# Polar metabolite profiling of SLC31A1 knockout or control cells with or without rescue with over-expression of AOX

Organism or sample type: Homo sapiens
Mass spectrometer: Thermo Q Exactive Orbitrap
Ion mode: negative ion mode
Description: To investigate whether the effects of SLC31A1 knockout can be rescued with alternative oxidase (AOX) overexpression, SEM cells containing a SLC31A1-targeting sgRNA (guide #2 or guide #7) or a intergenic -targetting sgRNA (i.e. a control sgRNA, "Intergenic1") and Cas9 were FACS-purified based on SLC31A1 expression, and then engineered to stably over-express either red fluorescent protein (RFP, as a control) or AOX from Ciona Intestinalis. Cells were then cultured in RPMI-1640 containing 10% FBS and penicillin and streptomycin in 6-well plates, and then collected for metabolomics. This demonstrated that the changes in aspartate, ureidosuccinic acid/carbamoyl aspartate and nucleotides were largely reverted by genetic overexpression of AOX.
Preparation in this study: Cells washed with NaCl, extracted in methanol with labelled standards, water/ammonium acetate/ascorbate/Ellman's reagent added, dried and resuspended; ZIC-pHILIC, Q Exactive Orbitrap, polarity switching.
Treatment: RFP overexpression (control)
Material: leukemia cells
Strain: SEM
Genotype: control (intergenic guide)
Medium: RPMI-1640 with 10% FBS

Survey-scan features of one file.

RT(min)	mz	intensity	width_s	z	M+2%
13.33	240.052	6.0e5	11	1	-
13.33	216.052	2.7e5	11	-	-
13.33	159.528	2.0e5	12	-	-
13.33	433.063	1.9e5	66	1	-
13.33	345.059	1.2e5	11	-	-
13.33	364.027	1.2e5	15	-	-
13.35	663.117	1.0e5	9	1	-
13.35	424.036	7.3e4	11	1	-
13.36	342.045	5.2e5	14	-	-
13.36	110.025	2.6e5	23	-	-
13.36	112.004	6.7e4	202	-	-
13.39	479.068	2.2e5	90	-	-
13.39	437.058	1.6e5	23	1	-
13.39	355.052	1.2e5	12	1	-
13.39	286.021	8.0e4	14	-	-
13.41	197.010	2.7e5	29	-	-
13.41	227.020	2.0e5	33	1	-
13.43	276.045	1.6e5	16	1	-
13.44	331.031	3.8e5	78	1	-
13.51	273.025	2.1e5	21	1	-
13.64	259.010	2.1e5	14	1	-
13.65	445.063	1.4e5	24	1	-
13.65	153.113	7.7e4	23	-	-
13.67	198.955	1.3e5	291	-	-
13.67	370.042	9.3e4	14	1	-
13.70	285.026	1.9e5	20	-	-
13.70	393.032	1.4e5	16	-	-
13.77	336.058	7.5e4	14	-	-
13.77	271.010	1.6e5	16	1	-
13.77	395.048	7.7e4	18	-	-
13.83	463.074	7.8e4	39	-	-
13.85	359.063	1.1e5	23	-	-
13.93	169.015	1.9e5	14	-	-
13.93	541.068	1.4e5	20	-	-
13.95	275.041	8.3e5	14	1	2
13.98	257.982	1.0e5	5	-	-
14.08	131.083	6.2e5	23	1	-
14.08	195.087	2.7e5	25	-	-
14.08	214.000	1.5e5	62	-	-
14.08	178.060	1.4e5	26	-	-
14.11	254.982	1.4e5	14	-	-
14.11	369.199	8.8e4	17	-	-
14.14	138.094	1.5e5	23	-	-
14.14	235.079	9.6e4	22	-	-
14.14	156.078	6.9e4	22	-	-
14.16	183.113	7.2e5	23	-	-
14.16	205.095	7.8e4	25	-	-
14.19	116.929	3.2e5	73	-	-
14.29	272.883	7.2e4	81	-	-
14.40	194.906	3.1e5	111	-	-
14.47	257.982	7.3e4	3	-	-
14.47	507.064	1.2e5	43	1	-
14.55	373.042	1.1e5	16	1	-
14.55	301.021	7.9e4	31	-	-
14.60	254.982	9.7e4	14	-	-
14.66	213.982	2.9e5	23	-	-
14.73	417.068	1.4e5	95	-	-
14.79	275.041	1.9e5	14	1	-
14.81	444.948	1.2e5	19	1	-
14.92	379.053	7.6e4	14	-	-
14.92	289.057	6.6e4	13	-	-
14.94	377.037	6.7e4	19	-	-
15.02	503.049	1.1e5	14	-	-
15.07	141.002	1.5e5	17	-	-
15.07	228.999	1.2e5	12	-	-
15.12	335.009	1.1e5	17	1	-
15.20	479.069	9.7e4	39	-	-
15.36	135.945	1.6e5	317	-	-
15.46	363.978	6.6e4	18	-	-
15.49	258.921	2.0e5	235	-	-
15.62	336.899	7.0e4	125	-	-
15.72	75.009	3.4e5	30	-	-
15.74	406.903	1.6e5	167	-	-
16.09	166.055	1.1e5	370	-	-
16.14	232.925	1.3e5	199	-	-
16.24	154.948	3.1e5	219	-	-
16.27	96.978	1.1e5	23	-	-
16.27	320.896	6.5e4	183	-	-
16.32	172.958	7.8e5	220	-	-
16.34	328.926	2.4e5	175	-	-
16.34	298.914	9.0e4	189	-	-
16.35	357.011	9.8e4	14	1	-
16.45	147.030	3.1e5	64	-	-
16.45	173.958	7.6e4	234	-	-
16.63	395.969	1.8e5	38	-	-
16.68	394.966	1.1e6	38	-	-
16.73	396.961	1.1e5	39	-	-
16.73	314.887	1.0e5	134	-	-
16.79	96.978	1.1e5	38	-	-
16.82	250.948	1.7e5	163	-	-
17.16	94.993	2.8e5	95	-	-
17.26	354.879	7.1e4	65	-	-
17.34	172.971	1.4e5	159	-	-
17.36	154.960	1.1e5	155	-	-
17.47	244.906	1.1e5	32	-	-
17.47	204.914	9.2e4	100	-	-
17.49	254.919	1.1e5	99	-	-
17.52	376.861	7.8e4	36	1	-
17.57	310.878	8.8e4	19	-	-
17.57	350.871	7.5e4	11	-	-
17.57	416.843	7.3e4	11	-	-
17.60	112.988	1.4e5	23	-	-
17.65	120.972	1.0e5	76	-	-
17.70	86.025	6.9e4	339	-	-
17.73	220.919	6.9e4	6	-	-
17.78	122.963	1.8e5	7	-	-
17.78	944.028	9.9e4	9	-	-
17.78	767.753	9.0e4	10	-	-
17.80	124.002	4.6e5	10	-	-
17.80	127.004	2.6e5	4	-	-
17.80	825.399	1.3e5	9	-	-
17.80	101.989	1.1e5	9	-	-
17.82	412.887	7.7e4	36	-	-
17.82	352.863	2.7e5	20	-	-
17.82	188.930	2.5e5	15	-	-
17.82	162.904	1.5e5	10	-	-
17.82	315.902	1.3e5	22	-	-
17.82	182.923	1.3e5	18	-	-
17.82	102.990	1.0e5	16	-	-
17.82	354.860	8.4e4	13	-	-
17.85	226.018	6.7e5	22	-	-
17.85	163.015	2.2e5	10	-	-
17.85	285.990	1.4e5	4	-	-
17.85	984.180	1.0e5	6	-	-
17.85	246.981	9.8e4	3	-	-
17.85	229.021	7.1e4	12	-	-
17.87	180.926	3.7e5	22	-	-
17.87	707.774	3.6e5	18	-	-
17.87	392.855	2.5e5	16	-	-
17.87	590.817	2.0e5	6	-	-
17.87	103.413	1.2e5	6	-	-
17.87	351.962	1.0e5	27	-	-
17.87	76.199	1.0e5	9	-	-
17.87	70.312	1.0e5	13	-	-
17.87	228.969	6.7e4	7	-	-
17.89	527.830	9.5e4	6	-	-
17.90	190.955	1.2e6	35	-	-
17.90	908.713	1.2e6	23	-	-
17.90	368.885	9.3e5	22	-	-
17.90	732.095	7.5e5	26	-	-
17.90	402.884	7.2e5	23	-	-
17.90	246.898	3.4e5	22	-	-
17.90	334.880	3.0e5	19	-	-
17.90	779.765	2.9e5	18	-	-
17.90	163.015	2.8e5	7	-	-
17.90	82.973	2.1e5	26	-	-
17.90	270.961	2.0e5	8	-	-
17.90	449.862	1.6e5	22	-	-
17.90	98.025	1.5e5	9	-	-
17.90	354.893	1.4e5	12	-	-
17.90	242.946	1.3e5	7	-	-
17.90	123.004	1.2e5	15	-	-
17.90	295.038	1.2e5	24	-	-
17.90	189.008	1.2e5	12	-	-
17.90	285.006	1.1e5	13	-	-
17.90	271.962	1.0e5	3	-	-
17.90	375.870	1.0e5	7	-	-
17.90	369.386	8.5e4	10	-	-
17.90	162.983	7.7e4	7	-	-
17.92	408.884	4.0e5	23	-	-
17.92	286.891	3.4e5	25	-	-
17.92	580.314	2.5e5	18	-	-
17.92	228.956	1.8e5	30	-	-
17.92	294.939	1.7e5	28	-	-
17.92	466.859	8.7e4	19	-	-
17.92	400.659	7.0e4	10	-	-
17.92	140.978	1.4e6	35	-	-
17.92	272.922	1.1e6	13	-	-
17.92	802.744	9.1e5	23	-	-
17.92	362.892	8.7e5	24	-	-
17.92	484.851	8.4e5	23	-	-
17.92	950.694	7.0e5	22	-	-
17.92	931.698	5.5e5	25	1	-
17.92	633.298	5.1e5	18	2	-
17.92	150.963	4.6e5	34	-	-
17.92	825.231	4.4e5	22	-	-
17.92	706.784	3.4e5	20	-	-
17.92	99.009	2.9e5	134	-	-
17.92	165.973	2.4e5	12	-	-
17.92	377.910	2.3e5	15	-	-
17.92	601.808	1.9e5	4	-	-
17.92	100.002	1.8e5	25	-	-
17.92	458.827	1.7e5	13	-	-
17.92	768.088	1.7e5	10	-	-
17.92	661.452	1.5e5	6	-	-
17.92	122.025	1.4e5	7	-	-
17.92	335.058	1.3e5	22	-	-
17.92	478.858	1.3e5	16	-	-
17.92	82.087	1.2e5	10	-	-
17.92	73.977	1.1e5	10	-	-
17.92	667.287	9.9e4	6	-	-
17.92	559.324	9.7e4	12	-	-
17.92	699.778	9.0e4	20	-	-
17.92	586.819	8.2e4	22	-	-
17.92	540.820	8.2e4	18	-	-
17.94	614.805	4.5e5	23	-	-
17.94	400.825	1.8e5	13	-	-
17.94	400.912	1.7e5	25	-	-
17.94	600.818	1.3e5	15	-	-
17.95	312.915	1.1e6	26	-	-
